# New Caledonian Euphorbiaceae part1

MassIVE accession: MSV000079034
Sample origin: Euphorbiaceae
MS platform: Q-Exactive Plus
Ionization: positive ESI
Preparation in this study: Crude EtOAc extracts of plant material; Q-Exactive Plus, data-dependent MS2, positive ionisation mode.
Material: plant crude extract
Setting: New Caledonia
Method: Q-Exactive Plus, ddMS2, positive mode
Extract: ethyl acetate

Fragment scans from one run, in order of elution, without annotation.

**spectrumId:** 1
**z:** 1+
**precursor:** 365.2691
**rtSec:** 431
Mass,rel_int
67.055,0.796
69.071,0.232
79.055,0.289
81.070,1.000
93.070,0.532
95.086,0.894
107.086,0.464
109.102,0.577
121.101,0.504
123.117,0.304
131.085,0.232
135.117,0.408
149.133,0.287
261.221,0.313

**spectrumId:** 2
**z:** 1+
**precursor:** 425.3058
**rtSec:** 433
Mass,rel_int
69.070,1.000
81.070,0.462
83.086,0.493
95.086,0.681
107.086,0.409
109.101,0.489
119.086,0.251
121.101,0.371
123.117,0.305
135.117,0.327
147.117,0.262
189.091,0.404
231.138,0.338
407.293,0.301

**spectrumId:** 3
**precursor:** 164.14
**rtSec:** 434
Mass,rel_int
72.938,0.185
89.940,0.015
90.948,0.075
93.070,0.013
99.948,0.020
107.086,0.027
113.964,0.736
115.943,0.016
131.974,0.190
133.953,0.019
135.104,0.014
140.985,0.018
154.990,0.016
164.143,1.000

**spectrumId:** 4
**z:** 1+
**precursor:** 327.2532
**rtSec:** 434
Mass,rel_int
55.055,0.103
57.071,1.000
67.055,0.221
69.071,0.332
71.086,0.741
81.070,0.375
83.086,0.126
85.102,0.370
89.060,0.096
95.086,0.570
97.102,0.112
109.101,0.356
111.117,0.065
123.117,0.125

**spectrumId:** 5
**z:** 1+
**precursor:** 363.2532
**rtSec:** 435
Mass,rel_int
67.055,0.708
79.055,0.327
81.070,1.000
93.070,0.729
95.086,0.881
107.086,0.609
109.101,0.499
121.101,0.679
123.117,0.271
131.086,0.315
135.117,0.610
149.132,0.466
173.132,0.279
261.221,0.491

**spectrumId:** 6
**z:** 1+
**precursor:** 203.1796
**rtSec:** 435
Mass,rel_int
69.070,0.174
81.070,0.540
93.070,0.118
95.086,0.467
105.070,0.488
107.086,0.294
109.101,0.407
119.086,0.463
121.101,0.279
123.117,0.113
133.101,0.454
147.117,1.000
161.132,0.289
203.179,0.999

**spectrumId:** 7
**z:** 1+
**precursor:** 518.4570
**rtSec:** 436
Mass,rel_int
60.045,1.000
67.055,0.068
69.070,0.064
74.061,0.111
81.070,0.114
95.086,0.138
105.070,0.110
107.086,0.057
109.102,0.099
121.101,0.055
147.117,0.047
280.263,0.226
298.274,0.133
518.460,0.077

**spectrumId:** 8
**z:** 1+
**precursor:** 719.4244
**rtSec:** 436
Mass,rel_int
63.909,0.012
63.913,0.019
94.027,0.017
159.076,0.008
163.048,0.009
301.178,0.011
344.221,0.009
370.199,0.069
441.236,0.209
442.240,0.023
663.366,0.007
719.424,1.000

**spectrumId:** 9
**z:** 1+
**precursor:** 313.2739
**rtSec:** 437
Mass,rel_int
55.055,0.092
57.034,0.305
57.071,1.000
67.055,0.140
69.070,0.169
71.086,0.725
81.070,0.203
83.086,0.217
85.102,0.428
95.086,0.357
97.102,0.108
109.101,0.167
123.117,0.070
313.274,0.104

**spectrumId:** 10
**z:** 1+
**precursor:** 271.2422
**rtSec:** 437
Mass,rel_int
81.070,0.642
95.086,0.669
107.086,0.632
109.101,0.526
119.086,0.500
121.101,0.474
123.117,0.667
133.101,0.629
135.117,0.831
147.117,0.504
173.133,0.468
187.148,0.861
215.179,0.739
271.242,1.000

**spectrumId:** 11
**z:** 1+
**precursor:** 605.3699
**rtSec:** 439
Mass,rel_int
69.071,0.645
81.071,0.813
93.071,0.579
95.086,1.000
105.070,0.577
107.086,0.841
109.102,0.555
119.086,0.688
121.101,0.743
131.086,0.526
133.101,0.838
145.102,0.612
159.117,0.476
175.113,0.470

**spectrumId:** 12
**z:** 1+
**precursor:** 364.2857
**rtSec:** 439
Mass,rel_int
57.071,0.114
67.055,0.270
69.071,0.135
81.070,0.436
83.086,0.120
85.029,0.152
93.071,0.127
95.086,0.434
102.055,1.000
107.086,0.116
109.102,0.196
121.102,0.135
123.117,0.131
135.117,0.118

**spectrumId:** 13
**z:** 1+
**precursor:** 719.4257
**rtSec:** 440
Mass,rel_int
94.027,0.007
163.049,0.010
189.006,0.014
225.043,0.005
301.178,0.013
370.200,0.076
441.237,0.204
442.242,0.022
719.426,1.000

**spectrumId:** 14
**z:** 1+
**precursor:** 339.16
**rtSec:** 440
Mass,rel_int
132.996,0.203
159.012,0.220
169.032,0.188
171.012,0.237
172.991,0.415
173.027,0.199
176.986,0.636
187.007,0.515
189.006,0.234
191.001,1.000
201.022,0.202
203.002,0.160
205.017,0.219
227.038,0.272

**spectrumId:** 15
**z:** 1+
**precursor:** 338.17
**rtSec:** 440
Mass,rel_int
131.001,0.165
143.001,0.170
157.016,0.240
165.021,0.162
167.037,0.171
169.016,0.226
170.996,0.336
174.991,0.613
185.011,0.440
189.006,1.000
191.001,0.322
199.027,0.193
203.022,0.216
225.043,0.195

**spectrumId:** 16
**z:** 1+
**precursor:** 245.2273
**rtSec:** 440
Mass,rel_int
81.071,0.532
93.071,0.407
95.086,0.575
105.071,0.390
107.086,0.361
119.086,0.576
121.102,0.479
133.102,0.804
147.117,0.645
149.133,0.336
161.133,0.643
163.149,0.352
175.149,0.476
245.227,1.000

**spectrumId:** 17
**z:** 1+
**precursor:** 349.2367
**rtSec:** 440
Mass,rel_int
51.024,0.044
195.100,0.408
209.116,0.186
209.993,0.046
223.240,0.045
235.131,1.000
236.134,0.051
249.148,0.306
331.185,0.056
349.237,0.646

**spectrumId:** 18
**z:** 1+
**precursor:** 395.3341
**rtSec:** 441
Mass,rel_int
57.071,0.191
69.071,1.000
81.071,0.137
83.087,0.274
95.087,0.121
98.097,0.702
109.102,0.091
182.155,0.109
199.150,0.074
211.150,0.093
213.165,0.072
251.181,0.105
293.229,0.081
311.119,0.368

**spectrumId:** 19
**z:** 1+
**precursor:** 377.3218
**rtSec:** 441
Mass,rel_int
57.071,0.168
69.071,1.000
81.071,0.213
83.086,0.238
95.086,0.121
107.086,0.097
109.102,0.086
149.133,0.107
157.102,0.574
159.117,0.405
171.117,0.091
251.180,0.098
252.188,0.095
377.322,0.308

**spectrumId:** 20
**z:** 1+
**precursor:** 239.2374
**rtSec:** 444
Mass,rel_int
55.055,0.160
57.071,1.000
67.055,0.342
69.071,0.229
71.086,0.651
81.070,0.408
83.086,0.255
85.065,0.032
85.102,0.288
89.060,0.038
95.086,0.610
97.102,0.107
109.102,0.215
123.117,0.054

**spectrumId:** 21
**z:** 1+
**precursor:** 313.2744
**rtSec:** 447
Mass,rel_int
55.055,0.083
57.034,0.284
57.071,1.000
67.055,0.130
69.071,0.179
71.086,0.716
81.070,0.252
83.086,0.230
85.102,0.411
95.086,0.381
97.102,0.084
109.102,0.186
123.117,0.072
313.274,0.100

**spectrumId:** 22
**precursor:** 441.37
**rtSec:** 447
Mass,rel_int
69.070,0.453
81.070,0.764
93.070,0.371
95.086,1.000
107.086,0.600
109.101,0.782
119.086,0.432
121.101,0.667
123.117,0.448
133.101,0.456
135.117,0.530
147.117,0.458
161.132,0.433
175.148,0.377

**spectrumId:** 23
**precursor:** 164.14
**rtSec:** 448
Mass,rel_int
72.938,0.196
81.071,0.016
90.948,0.084
93.070,0.015
95.086,0.015
99.948,0.017
107.086,0.036
113.964,0.739
115.943,0.017
131.974,0.194
133.954,0.018
140.984,0.017
154.990,0.017
164.143,1.000

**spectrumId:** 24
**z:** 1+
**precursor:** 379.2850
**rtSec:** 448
Mass,rel_int
55.055,0.185
67.055,0.800
69.071,0.293
79.055,0.175
81.070,1.000
83.086,0.200
91.055,0.107
93.070,0.287
95.086,0.954
107.086,0.181
109.102,0.438
121.101,0.176
123.117,0.203
133.101,0.128

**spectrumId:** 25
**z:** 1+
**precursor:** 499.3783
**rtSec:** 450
Mass,rel_int
81.070,0.281
95.086,0.485
107.086,0.288
109.102,0.379
121.101,0.427
133.101,0.230
135.117,0.245
145.101,0.873
187.148,0.625
205.159,0.320
293.175,0.541
331.225,0.387
467.350,0.351
499.382,1.000

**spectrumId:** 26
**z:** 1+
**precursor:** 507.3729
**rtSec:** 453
Mass,rel_int
55.055,0.312
67.055,0.608
69.071,0.241
79.055,0.205
81.071,0.686
83.087,0.447
93.071,0.237
95.087,0.583
97.102,1.000
107.087,0.364
109.102,0.266
121.102,0.126
125.097,0.821
189.114,0.135

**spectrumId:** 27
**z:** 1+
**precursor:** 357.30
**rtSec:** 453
Mass,rel_int
57.071,1.000
58.074,0.284
67.055,0.177
69.071,0.143
71.087,0.337
72.090,0.094
81.071,0.244
83.087,0.109
85.102,0.204
95.087,0.282
109.102,0.150
121.102,0.164
127.113,0.113
135.118,0.118

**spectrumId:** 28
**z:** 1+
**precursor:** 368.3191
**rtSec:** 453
Mass,rel_int
62.061,0.146
63.945,0.045
69.071,0.026
81.071,0.029
83.087,0.025
86.061,0.034
87.045,0.074
95.087,0.040
98.061,0.031
104.072,0.072
109.102,0.022
191.002,0.030
308.297,1.000
309.302,0.102

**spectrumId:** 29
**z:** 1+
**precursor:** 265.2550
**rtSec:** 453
Mass,rel_int
55.055,0.311
57.071,0.321
67.055,0.530
69.071,1.000
81.071,0.788
83.087,0.811
93.071,0.312
95.087,0.865
97.102,0.607
107.087,0.284
109.102,0.517
121.102,0.661
135.118,0.516
265.254,0.262

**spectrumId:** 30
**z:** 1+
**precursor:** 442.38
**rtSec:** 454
Mass,rel_int
69.071,0.461
81.071,0.486
95.087,1.000
107.087,0.439
109.102,0.753
119.087,0.444
121.102,0.621
123.118,0.502
133.102,0.428
135.118,0.531
147.118,0.432
149.134,0.354
161.134,0.352
189.165,0.363

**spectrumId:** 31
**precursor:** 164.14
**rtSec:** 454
Mass,rel_int
72.938,0.158
81.071,0.013
89.940,0.010
90.948,0.063
99.949,0.014
107.086,0.021
113.964,0.578
115.943,0.014
131.975,0.147
133.954,0.013
135.105,0.011
140.985,0.016
154.990,0.013
164.144,1.000

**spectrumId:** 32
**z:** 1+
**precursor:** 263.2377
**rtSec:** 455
Mass,rel_int
57.071,0.207
67.055,0.644
69.071,0.221
81.071,1.000
83.086,0.219
93.071,0.210
95.086,0.962
107.086,0.202
109.102,0.617
121.102,0.272
123.117,0.302
133.102,0.262
245.227,0.300
263.237,0.300

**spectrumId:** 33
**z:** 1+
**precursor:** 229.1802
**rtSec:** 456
Mass,rel_int
55.055,0.098
57.034,0.566
57.071,0.689
67.055,0.176
69.071,0.126
71.086,1.000
81.070,0.459
85.102,0.586
89.060,0.190
95.086,0.536
103.076,0.174
155.143,0.139
173.154,0.159
229.177,0.198

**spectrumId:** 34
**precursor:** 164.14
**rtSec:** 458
Mass,rel_int
72.938,0.149
81.070,0.014
90.948,0.060
95.086,0.012
99.948,0.013
107.086,0.021
113.964,0.570
115.943,0.014
121.102,0.012
131.975,0.149
133.954,0.013
140.985,0.023
154.990,0.014
164.144,1.000

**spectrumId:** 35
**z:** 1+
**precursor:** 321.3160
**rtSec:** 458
Mass,rel_int
55.055,0.443
57.071,0.445
67.055,0.462
69.071,1.000
71.086,0.298
81.071,0.772
83.086,0.869
95.086,0.850
97.102,0.790
107.086,0.238
109.102,0.555
111.117,0.253
121.102,0.395
135.117,0.317

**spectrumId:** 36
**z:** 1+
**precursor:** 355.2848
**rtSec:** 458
Mass,rel_int
57.071,1.000
67.055,0.129
69.071,0.074
71.086,0.422
81.070,0.222
83.086,0.065
85.102,0.195
95.086,0.307
99.081,0.054
109.102,0.158
127.112,0.142
155.143,0.058
308.899,0.049
355.283,0.263

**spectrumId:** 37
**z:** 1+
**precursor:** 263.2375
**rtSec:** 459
Mass,rel_int
67.055,0.589
69.071,0.181
81.071,0.920
83.086,0.183
93.070,0.220
95.086,1.000
107.086,0.165
109.102,0.621
121.102,0.231
123.117,0.289
133.101,0.221
147.117,0.169
245.227,0.236
263.237,0.288

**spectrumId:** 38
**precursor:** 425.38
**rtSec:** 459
Mass,rel_int
69.071,0.711
81.071,0.359
83.086,0.308
95.086,0.481
107.086,0.286
109.102,0.393
121.102,0.286
123.117,0.268
133.101,0.183
135.117,0.295
147.117,0.183
149.133,0.210
186.104,1.000
213.127,0.226

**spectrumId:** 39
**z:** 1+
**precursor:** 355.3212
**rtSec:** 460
Mass,rel_int
55.055,0.100
57.071,1.000
67.055,0.247
69.071,0.172
71.086,0.581
81.070,0.343
83.086,0.103
85.102,0.186
95.086,0.414
97.102,0.100
99.081,0.128
109.102,0.262
127.112,0.133
308.900,0.126

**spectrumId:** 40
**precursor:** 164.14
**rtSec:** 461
Mass,rel_int
72.938,0.136
89.940,0.012
90.948,0.059
99.948,0.013
107.086,0.024
113.964,0.533
114.966,0.010
115.943,0.015
121.101,0.012
131.974,0.134
133.953,0.012
135.104,0.014
154.990,0.010
164.143,1.000

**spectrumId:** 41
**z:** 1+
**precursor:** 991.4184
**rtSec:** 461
Mass,rel_int
655.286,0.045
671.280,0.072
673.294,0.156
674.300,0.034
677.267,0.054
709.292,0.290
710.299,0.049
863.335,0.077
903.360,0.042
904.371,0.047
923.353,0.049
959.391,0.111
960.395,0.033
991.417,1.000

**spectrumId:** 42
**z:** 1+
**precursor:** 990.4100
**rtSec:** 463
Mass,rel_int
671.280,0.151
672.283,0.085
673.294,0.044
675.251,0.162
676.255,0.094
707.277,0.445
708.280,0.267
709.289,0.086
921.337,0.063
922.344,0.058
957.374,0.147
958.379,0.161
959.390,0.052
990.406,1.000

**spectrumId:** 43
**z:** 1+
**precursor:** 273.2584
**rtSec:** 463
Mass,rel_int
69.071,0.430
81.071,0.788
93.070,0.437
95.086,1.000
107.086,0.632
109.102,0.898
121.102,0.591
123.117,0.670
135.117,0.732
149.133,0.875
163.148,0.493
177.164,0.320
203.180,0.332
273.258,0.379

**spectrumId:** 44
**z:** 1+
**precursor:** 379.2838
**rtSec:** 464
Mass,rel_int
93.070,0.201
105.070,0.056
107.086,0.419
109.101,0.041
119.086,0.040
121.065,0.120
123.044,0.037
133.101,0.493
135.117,0.190
151.111,0.040
161.096,0.493
179.106,1.000
180.110,0.051
197.117,0.036

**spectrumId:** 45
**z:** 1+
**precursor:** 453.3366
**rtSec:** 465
Mass,rel_int
63.895,0.387
69.071,0.373
81.070,0.460
95.086,0.890
107.086,0.583
109.101,0.790
119.086,0.564
121.101,0.536
133.101,0.544
135.117,0.435
147.117,0.357
203.179,1.000
435.326,0.370
453.338,0.379

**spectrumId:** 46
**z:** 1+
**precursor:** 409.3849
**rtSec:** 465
Mass,rel_int
69.071,0.434
81.071,0.615
83.086,0.292
95.086,1.000
107.086,0.408
109.102,0.926
121.102,0.508
123.117,0.489
135.117,0.460
137.133,0.354
147.117,0.306
149.133,0.568
163.149,0.352
191.180,0.341

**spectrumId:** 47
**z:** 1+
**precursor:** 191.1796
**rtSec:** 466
Mass,rel_int
55.055,0.055
69.070,0.209
81.070,0.123
83.086,0.117
93.070,0.195
95.086,0.615
97.102,0.101
107.086,0.370
109.101,0.392
121.101,0.668
123.117,0.061
135.117,0.581
149.132,0.139
191.179,1.000

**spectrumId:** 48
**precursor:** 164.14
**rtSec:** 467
Mass,rel_int
71.930,0.014
72.938,0.201
89.940,0.013
90.948,0.074
99.949,0.021
107.086,0.027
113.964,0.770
114.966,0.013
115.943,0.016
131.974,0.170
133.954,0.015
140.985,0.030
154.990,0.015
164.144,1.000

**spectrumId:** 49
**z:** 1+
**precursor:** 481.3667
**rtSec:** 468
Mass,rel_int
57.071,0.042
69.071,0.038
71.086,0.018
81.070,0.061
89.060,0.097
93.071,0.016
95.086,0.082
105.070,0.015
107.086,0.036
109.102,0.041
121.102,0.037
123.117,0.015
131.086,0.015
481.367,1.000

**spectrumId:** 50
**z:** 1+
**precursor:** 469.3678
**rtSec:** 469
Mass,rel_int
57.071,0.012
64.017,0.026
69.071,0.009
81.071,0.013
83.086,0.009
95.086,0.015
107.086,0.009
109.102,0.015
121.102,0.007
163.149,0.008
191.180,0.014
451.356,0.270
452.360,0.053
469.367,1.000

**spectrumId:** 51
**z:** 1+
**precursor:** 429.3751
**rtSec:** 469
Mass,rel_int
69.071,0.107
81.071,0.087
83.086,0.059
95.086,0.163
107.086,0.110
109.102,0.159
121.102,0.113
123.117,0.073
135.117,0.094
149.133,0.294
163.149,1.000
164.152,0.073
177.164,0.074
191.180,0.099

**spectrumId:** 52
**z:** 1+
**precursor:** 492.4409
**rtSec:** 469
Mass,rel_int
63.920,0.248
81.070,0.213
95.086,0.498
109.101,0.669
123.117,0.439
135.117,0.244
137.132,0.300
149.132,0.497
163.148,0.900
177.163,0.208
179.143,0.232
191.179,1.000
205.195,0.288
429.373,0.269

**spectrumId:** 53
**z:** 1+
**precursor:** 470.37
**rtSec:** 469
Mass,rel_int
57.070,0.010
69.070,0.009
81.070,0.009
83.086,0.009
95.086,0.023
109.101,0.012
163.148,0.009
191.179,0.011
451.354,0.470
452.358,0.286
453.361,0.030
470.368,1.000

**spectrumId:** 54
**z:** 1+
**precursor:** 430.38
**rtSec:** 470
Mass,rel_int
69.071,0.119
81.071,0.096
83.087,0.063
95.087,0.163
107.087,0.138
109.102,0.143
121.102,0.120
123.118,0.072
135.118,0.087
149.133,0.290
163.149,1.000
164.153,0.184
177.165,0.060
191.181,0.081

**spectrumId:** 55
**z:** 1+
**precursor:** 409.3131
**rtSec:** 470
Mass,rel_int
55.055,0.064
57.071,0.161
69.071,1.000
81.071,0.119
83.087,0.261
95.087,0.139
107.087,0.058
109.102,0.135
121.102,0.056
123.118,0.063
135.118,0.052
171.118,0.060
183.118,0.080
191.181,0.047

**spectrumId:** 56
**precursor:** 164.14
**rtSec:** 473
Mass,rel_int
71.930,0.012
72.938,0.197
89.940,0.011
90.948,0.064
99.948,0.020
107.086,0.015
113.964,0.741
114.966,0.013
115.943,0.022
131.975,0.163
133.954,0.015
135.104,0.013
154.990,0.013
164.144,1.000

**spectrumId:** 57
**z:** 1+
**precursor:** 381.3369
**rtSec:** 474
Mass,rel_int
55.055,0.356
57.071,0.580
67.055,0.566
69.071,0.700
71.086,0.442
81.070,0.853
83.086,0.625
93.070,0.303
95.086,1.000
97.102,0.450
107.086,0.294
109.102,0.470
121.101,0.401
135.117,0.323

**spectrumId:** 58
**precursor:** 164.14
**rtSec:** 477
Mass,rel_int
71.930,0.009
72.938,0.147
89.941,0.011
90.948,0.054
99.949,0.016
107.086,0.014
113.964,0.576
115.944,0.015
122.072,0.016
131.975,0.134
133.954,0.010
135.105,0.013
154.991,0.010
164.144,1.000

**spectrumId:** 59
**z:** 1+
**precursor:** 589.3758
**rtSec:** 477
Mass,rel_int
55.055,0.515
69.071,0.791
81.071,0.706
83.086,0.546
93.071,0.538
95.086,1.000
97.102,0.541
107.086,0.610
109.102,0.624
119.086,0.637
121.102,0.591
133.102,0.685
145.102,0.667
211.112,0.560

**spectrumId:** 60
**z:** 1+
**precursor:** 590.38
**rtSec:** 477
Mass,rel_int
55.055,0.505
69.034,0.499
69.071,1.000
81.071,0.765
83.086,0.638
93.071,0.552
95.086,0.988
107.086,0.638
109.102,0.768
119.086,0.515
121.102,0.618
133.102,0.618
145.102,0.520
211.112,0.497
